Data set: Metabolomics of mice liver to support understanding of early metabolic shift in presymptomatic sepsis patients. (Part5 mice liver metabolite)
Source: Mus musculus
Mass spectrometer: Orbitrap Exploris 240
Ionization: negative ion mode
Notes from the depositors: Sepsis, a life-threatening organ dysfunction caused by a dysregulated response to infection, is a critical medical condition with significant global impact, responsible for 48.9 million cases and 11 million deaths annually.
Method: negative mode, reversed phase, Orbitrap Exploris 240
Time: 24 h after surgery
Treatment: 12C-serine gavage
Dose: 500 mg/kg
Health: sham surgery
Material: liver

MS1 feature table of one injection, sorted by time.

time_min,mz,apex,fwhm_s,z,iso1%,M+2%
6.28,356.086,1.4e5,3,-,-,-
6.28,286.087,1.2e5,3,-,-,-
6.28,318.113,7.6e4,3,-,-,-
6.28,717.342,5.5e4,3,-,-,-
6.28,164.072,5.0e4,3,-,-,-
6.30,302.172,2.5e5,3,-,-,-
6.30,311.943,2.2e5,3,-,-,-
6.30,338.149,1.9e5,3,-,-,-
6.30,301.914,1.5e5,3,-,-,-
6.30,372.214,7.5e4,3,-,-,-
6.30,599.228,7.4e4,4,-,-,-
6.30,303.912,6.6e4,5,-,-,-
6.30,358.198,4.6e4,3,-,-,-
6.30,291.885,4.6e4,2,-,-,-
6.31,273.146,2.3e5,3,-,-,-
6.31,300.193,2.2e5,4,1,17,-
6.31,532.336,1.1e5,2,-,-,-
6.31,414.186,9.5e4,3,-,-,-
6.31,330.204,4.9e4,4,-,-,-
6.31,204.897,4.6e4,57,-,-,-
6.32,319.052,2.5e5,3,-,-,-
6.32,336.170,1.5e5,3,-,-,-
6.32,671.385,1.5e5,3,-,-,-
6.32,346.198,1.3e5,3,-,-,-
6.32,397.068,1.1e5,3,-,-,-
6.32,365.130,1.0e5,3,-,-,-
6.32,318.044,9.7e4,3,-,-,-
6.32,362.054,8.5e4,3,-,-,-
6.32,377.027,7.0e4,4,-,-,-
6.32,432.037,5.7e4,3,-,-,-
6.32,358.084,5.3e4,3,-,-,-
6.32,542.998,4.7e4,3,-,-,-
6.32,338.167,4.4e4,3,-,-,-
6.33,356.018,2.8e5,3,-,-,-
6.33,343.148,2.6e5,3,-,-,-
6.33,328.073,2.2e5,3,-,-,-
6.33,297.143,2.2e5,3,-,-,-
6.33,355.028,1.8e5,3,-,-,-
6.33,372.083,1.5e5,3,-,-,-
6.33,357.025,1.3e5,3,-,-,-
6.33,387.056,1.2e5,3,-,-,-
6.33,345.125,1.1e5,3,-,-,-
6.33,442.066,1.1e5,3,-,-,-
6.33,498.341,1.0e5,3,-,-,-
6.33,475.011,1.0e5,3,-,-,-
6.33,512.230,1.0e5,3,-,-,-
6.33,370.084,9.3e4,3,-,-,-
6.33,220.065,8.1e4,3,-,-,-
6.33,321.049,7.3e4,3,-,-,-
6.33,378.035,6.1e4,3,-,-,-
6.33,765.428,6.1e4,3,-,-,-
6.33,185.166,5.2e4,3,-,-,-
6.33,415.220,4.6e4,3,-,-,-
6.33,342.058,4.4e4,3,-,-,-
6.34,293.151,3.4e5,3,-,-,-
6.34,407.193,2.7e5,3,1,23,-
6.34,390.167,1.5e5,3,1,17,-
6.34,267.081,1.4e5,3,-,-,-
6.34,748.869,1.1e5,4,2,65,-
6.34,468.319,6.0e4,3,-,-,-
6.34,438.073,5.1e4,3,-,-,-
6.35,676.325,3.1e5,3,2,67,-
6.35,290.115,2.8e5,3,-,-,-
6.35,444.197,9.4e4,3,-,-,-
6.35,687.312,7.5e4,2,-,-,-
6.35,366.180,6.7e4,2,-,-,-
6.35,741.405,4.3e4,3,-,-,-
6.36,462.182,2.4e5,3,-,-,-
6.36,910.464,7.0e4,3,-,-,-
6.36,869.453,5.6e4,3,-,-,-
6.36,234.924,5.3e4,17,-,-,-
6.36,427.175,4.3e4,3,-,-,-
6.37,582.326,3.3e5,3,1,34,-
6.37,165.019,2.0e5,5,1,11,-
6.37,408.063,1.3e5,3,-,-,-
6.37,138.907,1.2e5,105,-,-,-
6.37,317.126,1.1e5,3,-,-,-
6.37,398.034,1.0e5,3,-,-,-
6.37,121.029,9.2e4,5,-,-,-
6.37,804.899,6.3e4,3,2,116,-
6.37,505.192,6.2e4,3,-,-,-
6.37,471.189,5.7e4,3,-,-,-
6.37,508.192,4.9e4,3,-,-,-
6.37,394.198,4.7e4,3,-,-,-
6.38,327.135,2.5e5,3,-,-,-
6.38,331.141,1.1e5,3,-,-,-
6.38,92.920,8.3e4,86,-,-,-
6.38,259.130,7.2e4,3,-,-,-
6.38,845.440,5.0e4,3,-,-,-
6.40,364.188,1.6e5,5,-,-,-
6.40,630.290,1.3e5,3,-,-,-
6.40,193.877,1.3e5,52,-,-,-
6.40,248.887,1.1e5,72,-,-,-
6.40,771.961,1.0e5,3,2,72,-
6.40,808.476,5.8e4,3,2,105,-
6.40,401.204,4.8e4,3,-,-,-
6.41,112.989,5.5e4,4,-,-,-
6.41,271.929,5.0e4,23,-,-,-
6.41,431.215,4.4e4,3,-,-,-
6.42,277.123,2.6e5,3,-,-,-
6.42,313.100,1.7e5,3,-,-,-
6.42,274.120,1.4e5,3,-,-,-
6.42,418.125,9.5e4,5,-,-,-
6.42,300.193,9.0e4,4,-,-,-
6.42,372.214,5.9e4,3,-,-,-
6.42,414.186,5.2e4,4,-,-,-
6.42,404.055,4.8e4,2,-,-,-
6.43,832.469,1.3e5,3,1,41,-
6.43,537.242,1.2e5,3,2,53,-
6.43,699.405,1.0e5,3,-,-,-
6.43,385.246,7.5e4,3,-,-,-
6.43,406.050,6.1e4,3,-,-,-
6.44,390.170,1.1e5,3,-,-,-
6.44,740.406,8.5e4,3,-,-,-
6.44,804.425,8.4e4,3,-,-,-
6.44,134.061,7.9e4,3,-,-,-
6.44,784.379,7.1e4,3,2,79,-
6.44,243.890,6.9e4,54,-,-,-
6.44,739.903,5.6e4,3,-,-,-
6.44,246.038,5.4e4,3,-,-,-
6.45,407.144,1.4e5,3,-,-,-
6.45,438.073,1.3e5,3,-,-,-
6.45,158.082,1.1e5,3,-,-,-
6.45,428.045,1.1e5,3,-,-,-
6.45,383.047,8.6e4,3,-,-,-
6.45,393.076,8.2e4,3,-,-,-
6.45,361.138,8.0e4,3,-,-,-
6.45,882.460,4.7e4,7,-,-,-
6.45,945.499,4.7e4,3,2,86,-
6.45,418.016,4.5e4,3,-,-,-
6.45,278.125,4.4e4,5,-,-,-
6.45,422.194,4.1e4,3,-,-,-
6.46,367.013,2.8e5,3,-,-,-
6.46,377.041,2.7e5,3,1,15,-
6.46,268.096,1.8e5,3,-,-,-
6.46,331.036,1.7e5,3,-,-,-
6.46,332.125,1.5e5,3,-,-,-
6.46,213.964,1.4e5,4,-,-,-
6.46,314.209,1.4e5,3,-,-,-
6.46,356.984,1.1e5,3,-,-,-
6.46,369.010,8.0e4,3,-,-,-
6.46,562.289,6.9e4,3,-,-,-
6.46,393.199,6.4e4,3,-,-,-
6.46,270.093,6.1e4,3,-,-,-
6.46,321.007,5.9e4,3,-,-,-
6.46,358.981,5.7e4,3,-,-,-
6.47,246.992,6.9e4,3,-,-,-
6.47,428.201,5.1e4,5,-,-,-
6.47,390.134,4.2e4,3,-,-,-
6.48,378.065,2.5e5,3,-,-,-
6.48,357.214,2.0e5,3,-,-,-
6.48,348.160,9.0e4,3,-,-,-
6.48,343.096,7.0e4,3,-,-,-
6.50,829.447,1.0e5,3,1,42,-
6.50,375.171,9.4e4,3,-,-,-
6.50,332.165,9.3e4,3,-,-,-
6.50,350.172,4.6e4,3,-,-,-
6.51,531.279,2.8e5,3,1,20,-
6.51,504.260,2.5e5,3,-,-,-
6.51,754.447,2.0e5,3,-,-,-
6.51,361.053,1.5e5,3,-,-,-
6.51,398.018,1.5e5,3,-,-,-
6.51,385.993,1.5e5,3,-,-,-
6.51,514.288,1.1e5,3,-,-,-
6.51,329.115,1.0e5,3,-,-,-
6.51,387.000,8.7e4,3,-,-,-
6.51,506.257,8.6e4,3,-,-,-
6.51,387.990,8.6e4,3,-,-,-
6.51,404.055,5.8e4,2,-,-,-
6.51,768.407,5.1e4,3,-,-,-
6.51,371.266,4.6e4,3,-,-,-
6.52,307.130,2.1e5,2,-,-,-
6.52,499.239,1.8e5,5,1,25,-
6.52,318.110,1.1e5,3,-,-,-
6.52,271.166,1.0e5,3,-,-,-
6.52,421.223,9.0e4,5,-,-,-
6.52,793.937,7.5e4,2,-,-,-
6.52,257.049,4.7e4,3,-,-,-
6.53,377.133,2.7e5,3,-,-,-
6.53,388.005,2.1e5,3,-,-,-
6.53,363.065,1.9e5,3,-,-,-
6.53,331.128,1.6e5,3,-,-,-
6.53,390.002,1.5e5,3,1,34,-
6.53,365.065,1.2e5,3,-,-,-
6.53,389.012,1.0e5,3,-,-,-
6.53,353.036,9.9e4,3,-,-,-
6.53,399.115,9.4e4,3,-,-,-
6.53,404.069,8.6e4,3,-,-,-
6.53,362.057,7.5e4,3,-,-,-
6.53,448.241,6.0e4,5,-,-,-
6.53,379.109,5.8e4,3,-,-,-
6.53,112.988,5.7e4,7,-,-,-
6.53,348.118,4.9e4,3,-,-,-
6.53,796.361,4.6e4,3,-,-,-
6.53,671.344,4.2e4,3,-,-,-
6.53,892.491,4.1e4,3,-,-,-
6.54,489.236,2.6e5,3,-,-,-
6.54,358.198,1.9e5,3,-,-,-
6.54,440.035,1.8e5,3,-,-,-
6.54,709.877,1.3e5,3,2,92,-
6.54,188.093,1.1e5,2,-,-,-
6.54,430.006,9.5e4,3,-,-,-
6.54,598.235,7.7e4,3,-,-,-
6.54,867.455,7.1e4,3,2,93,-
6.54,478.181,6.1e4,4,-,-,-
6.55,419.197,1.9e5,3,-,-,-
6.55,535.202,8.3e4,2,-,-,-
6.55,485.224,7.3e4,4,-,-,-
6.55,102.934,4.5e4,9,-,-,-
6.56,343.199,2.8e5,3,1,20,-
6.56,385.246,2.1e5,5,-,-,-
6.56,780.917,1.6e5,3,2,99,-
6.56,373.188,7.6e4,3,-,-,-
6.56,501.218,5.2e4,3,-,-,-
6.56,423.202,4.8e4,5,-,-,-
6.56,407.207,4.6e4,7,-,-,-
6.57,710.335,2.6e5,3,-,-,-
6.57,632.319,2.4e5,3,-,-,-
6.57,659.337,1.9e5,3,-,-,-
6.57,330.204,1.7e5,3,-,-,-
6.57,642.348,1.6e5,3,-,-,-
6.57,779.389,5.5e4,3,2,103,-
6.58,316.188,2.4e5,3,-,-,-
6.58,599.198,1.3e5,3,-,-,-
6.58,334.177,8.1e4,4,-,-,-
6.58,521.182,6.5e4,3,-,-,-
6.60,576.239,3.3e5,3,1,37,-
6.60,343.096,2.9e5,3,-,-,-
6.60,368.036,2.6e5,3,-,-,-
6.60,311.159,2.1e5,3,-,-,-
6.60,333.068,1.8e5,3,-,-,-
6.60,370.033,1.7e5,3,-,-,-
6.60,369.044,1.6e5,3,-,-,-
6.60,342.088,1.5e5,3,-,-,-
6.60,931.454,1.5e5,3,1,42,-
6.60,386.099,1.5e5,3,-,-,-
6.60,345.097,1.3e5,3,-,-,-
6.60,571.314,1.0e5,3,-,-,-
6.60,401.071,1.0e5,3,1,35,-
6.60,489.027,1.0e5,3,-,-,-
6.60,384.100,8.5e4,3,-,-,-
6.60,371.041,8.0e4,3,-,-,-
6.60,359.140,7.6e4,3,-,-,-
6.60,372.099,7.3e4,3,-,-,-
6.60,279.148,6.9e4,3,-,-,-
6.60,376.070,6.8e4,3,-,-,-
6.60,431.215,6.7e4,3,-,-,-
6.60,391.043,5.9e4,3,-,-,-
6.60,458.262,5.3e4,3,-,-,-
6.60,392.050,4.7e4,3,-,-,-
6.61,634.333,3.2e5,3,2,69,-
6.61,544.372,1.9e5,3,-,-,-
6.61,344.183,1.9e5,3,-,-,-
6.61,379.146,1.2e5,3,-,-,-
6.61,414.186,1.1e5,4,-,-,-
6.61,713.421,1.1e5,3,-,-,-
6.61,286.177,1.0e5,3,1,33,-
6.61,411.084,9.9e4,3,-,-,-
6.61,456.081,6.9e4,3,-,-,-
6.61,335.065,6.6e4,3,-,-,-
6.61,458.212,6.0e4,7,-,-,-
6.61,653.400,5.7e4,3,-,-,-
6.61,380.182,5.5e4,6,-,-,-
6.61,336.170,4.6e4,3,-,-,-
6.61,380.196,4.2e4,6,-,-,-
6.62,644.306,2.0e5,3,1,31,-
6.62,371.266,1.6e5,3,-,-,-
6.62,192.993,1.5e5,105,-,-,-
6.62,480.139,1.0e5,3,-,-,-
6.62,407.193,9.5e4,2,-,-,-
6.62,448.170,5.7e4,4,-,-,-
6.62,370.154,5.1e4,4,-,-,-
6.62,501.247,5.1e4,5,-,-,-
6.63,399.273,1.4e5,3,-,-,-
6.63,754.401,1.1e5,3,1,43,-
6.63,680.817,8.6e4,2,-,-,-
6.63,348.193,5.4e4,2,-,-,-
6.64,259.130,2.0e5,3,-,-,-
6.64,525.341,1.9e5,3,-,-,-
6.65,334.123,3.2e5,3,1,17,-
6.65,326.209,2.9e5,3,1,14,-
6.65,440.202,9.2e4,3,-,-,-
6.65,865.018,8.4e4,3,-,-,-
6.65,375.131,7.8e4,3,-,-,-
6.65,411.108,7.5e4,3,-,-,-
6.65,421.209,6.8e4,3,-,-,-
6.65,479.046,5.6e4,3,-,-,-
6.65,604.791,5.2e4,3,2,55,-
6.65,556.261,4.9e4,3,-,-,-
6.65,888.523,4.6e4,3,-,-,-
6.65,829.447,4.5e4,3,-,-,-
6.65,396.155,4.3e4,5,-,-,-
6.66,897.452,2.0e5,3,2,90,-
6.66,430.181,1.7e5,3,-,-,-
6.66,428.202,1.4e5,3,-,-,-
6.66,360.214,1.3e5,3,-,-,-
6.66,350.185,9.6e4,4,-,-,-
6.66,371.230,9.4e4,3,-,-,-
6.66,159.066,8.8e4,3,-,-,-
6.66,279.084,7.8e4,3,-,-,-
6.67,328.224,2.1e5,3,-,-,-
6.67,314.209,1.3e5,6,-,-,-
6.67,575.266,1.0e5,3,-,-,-
6.67,443.251,9.7e4,3,-,-,-
6.67,429.236,8.0e4,5,-,-,-
6.67,241.119,6.5e4,3,-,-,-
6.67,390.204,4.9e4,3,-,-,-
6.67,920.454,4.4e4,3,-,-,-
6.68,368.036,2.8e5,3,1,32,62
6.68,885.488,2.4e5,3,1,53,-
6.68,333.068,1.5e5,3,-,-,-
6.68,379.146,1.5e5,3,-,-,-
6.68,386.099,1.4e5,3,-,-,-
6.68,359.141,1.0e5,3,-,-,-
6.68,411.084,9.8e4,3,-,-,-
6.68,558.388,9.5e4,3,-,-,-
6.68,529.300,8.9e4,3,-,-,-
6.68,456.081,8.7e4,3,-,-,-
6.68,401.071,8.7e4,3,-,-,-
6.68,548.270,7.9e4,3,1,53,-
6.68,376.070,6.9e4,3,-,-,-
6.68,670.813,6.5e4,3,-,-,-
6.68,332.060,6.4e4,3,-,-,-
6.68,403.199,5.3e4,3,-,-,-
6.68,335.065,4.5e4,3,-,-,-
6.70,311.159,2.7e5,3,-,-,-
6.70,784.441,2.0e5,2,-,-,-
6.70,384.100,1.4e5,3,-,-,-
6.70,342.088,1.3e5,5,-,-,-
6.70,372.099,1.1e5,3,-,-,-
6.70,345.096,1.1e5,3,-,-,-
6.70,279.148,1.0e5,3,-,-,-
6.70,505.303,9.8e4,3,-,-,-
6.70,619.307,9.5e4,2,-,-,-
6.70,409.091,6.4e4,3,-,-,-
6.70,391.042,5.6e4,3,-,-,-
6.70,287.179,5.1e4,3,-,-,-
6.70,293.114,5.0e4,3,-,-,-
6.70,394.200,4.8e4,3,-,-,-
6.71,759.405,2.6e5,3,1,35,-
6.71,472.174,2.6e5,3,-,-,-
6.71,366.180,1.8e5,3,-,-,-
6.71,657.845,1.2e5,3,2,57,-
6.71,440.035,1.2e5,3,-,-,-
6.71,487.109,8.7e4,3,-,-,-
6.71,364.188,8.5e4,4,-,-,-
6.71,389.187,5.2e4,7,-,-,-
6.71,436.111,4.8e4,3,-,-,-
6.72,513.255,1.8e5,3,-,-,-
6.72,435.238,1.1e5,3,-,-,-
6.72,521.335,7.7e4,2,-,-,-
6.72,841.451,7.3e4,3,-,-,-
6.72,445.267,6.7e4,2,-,-,-
6.72,112.990,5.4e4,15,-,-,-
6.73,479.299,1.2e5,3,-,-,-
6.73,332.165,1.2e5,5,-,-,-
6.73,406.235,9.4e4,5,-,-,-
6.73,392.183,8.8e4,5,-,-,-
6.73,415.220,8.3e4,5,-,-,-
6.73,446.158,5.2e4,4,-,-,-
6.73,131.071,4.8e4,4,-,-,-
6.74,371.230,1.6e5,3,-,-,-
6.74,350.172,1.2e5,3,-,-,-
6.74,529.212,9.7e4,3,-,-,-
6.74,646.848,8.3e4,3,-,-,-
6.74,225.008,7.2e4,7,-,-,-
6.74,405.251,6.5e4,4,-,-,-
6.74,341.935,4.3e4,6,-,-,-
6.75,334.177,1.2e5,3,-,-,-
6.75,401.241,9.5e4,3,-,-,-
6.75,641.313,9.3e4,4,-,-,-
6.75,452.238,8.4e4,3,-,-,-
6.75,414.180,8.3e4,3,-,-,-
6.75,487.161,8.1e4,3,-,-,-
6.75,121.029,7.9e4,5,-,-,-
6.75,374.222,7.4e4,3,-,-,-
6.75,300.136,6.6e4,3,-,-,-
6.75,753.881,6.6e4,5,2,109,-
6.75,384.250,6.5e4,3,-,-,-
6.75,573.326,6.3e4,4,-,-,-
6.75,227.104,6.0e4,3,-,-,-
6.75,879.447,5.4e4,3,-,-,-
6.75,413.240,4.5e4,3,-,-,-
6.75,426.167,4.3e4,4,-,-,-
6.76,357.128,3.2e5,3,1,12,-
6.76,207.012,9.4e4,4,-,-,-
6.76,320.162,7.6e4,3,-,-,-
6.76,537.294,6.2e4,3,-,-,-
6.76,158.082,4.9e4,7,-,-,-
6.76,335.023,4.2e4,3,-,-,-
6.77,307.130,2.1e5,3,-,-,-
6.77,377.081,2.0e5,3,-,-,-
6.77,345.143,1.8e5,3,-,-,-
6.77,360.193,1.4e5,5,1,19,-
6.77,414.046,1.3e5,3,-,-,-
6.77,367.052,1.2e5,3,-,-,-
6.77,784.440,1.2e5,3,1,50,-
6.77,624.373,1.0e5,3,-,-,-
6.77,372.214,1.0e5,3,-,-,-
6.77,402.021,9.8e4,3,-,-,-
